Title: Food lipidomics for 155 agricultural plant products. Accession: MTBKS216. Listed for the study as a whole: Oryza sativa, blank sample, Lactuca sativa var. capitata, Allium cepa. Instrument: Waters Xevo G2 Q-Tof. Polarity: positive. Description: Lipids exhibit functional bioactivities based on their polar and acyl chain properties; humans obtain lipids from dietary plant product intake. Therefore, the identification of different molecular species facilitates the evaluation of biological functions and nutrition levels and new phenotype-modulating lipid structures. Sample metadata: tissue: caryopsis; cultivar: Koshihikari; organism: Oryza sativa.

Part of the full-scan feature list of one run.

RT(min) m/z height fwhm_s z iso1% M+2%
14.21 243.119 6.3e2 3 - - -
14.21 260.148 1.1e3 7 - - -
14.21 197.153 9.0e2 1 - - -
14.21 115.077 8.6e2 8 - - -
14.21 246.175 6.9e2 2 - - -
14.21 101.065 6.3e2 2 - - -
14.21 278.159 6.3e2 2 - - -
14.22 183.102 1.9e3 5 1 16 -
14.22 195.127 1.3e3 1 - - -
14.22 157.087 1.1e3 9 - - -
14.22 245.139 1.0e3 4 - - -
14.22 171.152 7.5e2 2 - - -
14.22 211.099 7.5e2 5 - - -
14.22 143.108 6.8e2 1 - - -
14.22 215.128 6.2e2 3 - - -
14.23 171.103 1.1e3 6 - - -
14.23 228.201 1.2e3 4 - - -
14.23 274.160 1.1e3 5 - - -
14.23 199.136 6.3e2 2 - - -
14.24 119.091 1.4e3 2 - - -
14.24 225.118 8.0e2 2 - - -
14.24 241.145 7.6e2 2 - - -
14.24 151.116 6.2e2 3 - - -
14.24 228.195 9.2e2 3 - - -
14.24 229.113 6.7e2 2 - - -
14.24 257.142 6.2e2 2 - - -
14.24 269.248 6.2e2 3 - - -
14.24 255.159 1.1e3 7 - - -
14.24 153.130 6.4e2 3 - - -
14.25 190.959 1.5e3 2 - - -
14.26 253.180 1.2e3 2 - - -
14.26 253.142 1.1e3 4 - - -
14.27 197.121 1.1e3 3 - - -
14.27 179.108 8.8e2 6 - - -
14.27 230.138 7.9e2 3 - - -
14.27 209.120 7.9e2 2 - - -
14.27 279.163 1.0e3 3 - - -
14.27 157.091 1.3e3 2 - - -
14.27 251.129 7.3e2 6 - - -
14.28 199.097 8.1e2 13 - - -
14.28 267.146 6.3e2 3 - - -
14.28 209.116 1.5e3 8 - - -
14.28 274.168 1.2e3 2 - - -
14.28 229.109 7.0e2 1 - - -
14.28 151.097 6.8e2 7 - - -
14.29 244.156 8.6e2 6 - - -
14.29 167.071 7.8e2 4 - - -
14.30 267.154 1.6e3 2 - - -
14.30 195.099 6.7e2 6 - - -
14.30 197.116 1.3e3 4 - - -
14.30 241.147 1.2e3 5 - - -
14.30 246.169 9.0e2 3 - - -
14.30 239.128 8.6e2 4 - - -
14.30 155.970 6.8e2 2 - - -
14.31 149.025 7.0e2 2 - - -
14.31 255.201 6.0e2 5 - - -
14.32 269.171 7.7e2 3 - - -
14.32 302.192 6.0e2 3 - - -
14.32 183.102 1.7e3 2 - - -
14.32 253.149 7.3e2 3 - - -
14.32 239.158 6.3e2 3 - - -
14.32 193.120 6.1e2 2 - - -
14.33 228.198 1.3e3 9 - - -
14.33 251.180 1.2e3 2 - - -
14.33 187.094 8.4e2 4 - - -
14.33 223.135 7.9e2 1 - - -
14.33 213.114 1.2e3 10 - - -
14.33 271.152 7.5e2 5 - - -
14.34 171.151 9.6e2 6 - - -
14.34 213.148 9.3e2 4 - - -
14.34 244.159 7.6e2 3 - - -
14.35 229.144 1.4e3 4 - - -
14.35 246.174 1.1e3 5 - - -
14.35 255.122 8.4e2 3 - - -
14.35 169.122 8.0e2 4 - - -
14.35 127.077 7.4e2 2 - - -
14.36 204.120 6.3e2 2 - - -
14.36 391.288 6.2e2 6 - - -
14.36 262.167 8.8e2 3 - - -
14.36 237.147 6.8e2 2 - - -
14.36 245.140 6.6e2 4 - - -
14.37 239.125 9.8e2 1 - - -
14.37 171.104 1.4e3 8 - - -
14.37 255.157 1.2e3 3 - - -
14.37 119.085 7.8e2 2 - - -
14.37 193.125 6.6e2 2 - - -
14.38 279.160 1.2e3 5 - - -
14.38 288.180 8.5e2 3 - - -
14.38 246.169 9.1e2 4 - - -
14.38 269.177 6.6e2 2 - - -
14.39 230.144 8.6e2 3 - - -
14.39 195.140 8.6e2 3 - - -
14.39 267.152 8.3e2 2 - - -
14.39 167.072 6.0e2 1 - - -
14.40 244.154 8.2e2 2 - - -
14.40 237.150 7.7e2 2 - - -
14.40 141.092 9.3e2 6 - - -
14.40 181.122 6.0e2 1 - - -
14.41 195.125 7.8e2 4 - - -
14.41 187.097 7.7e2 3 - - -
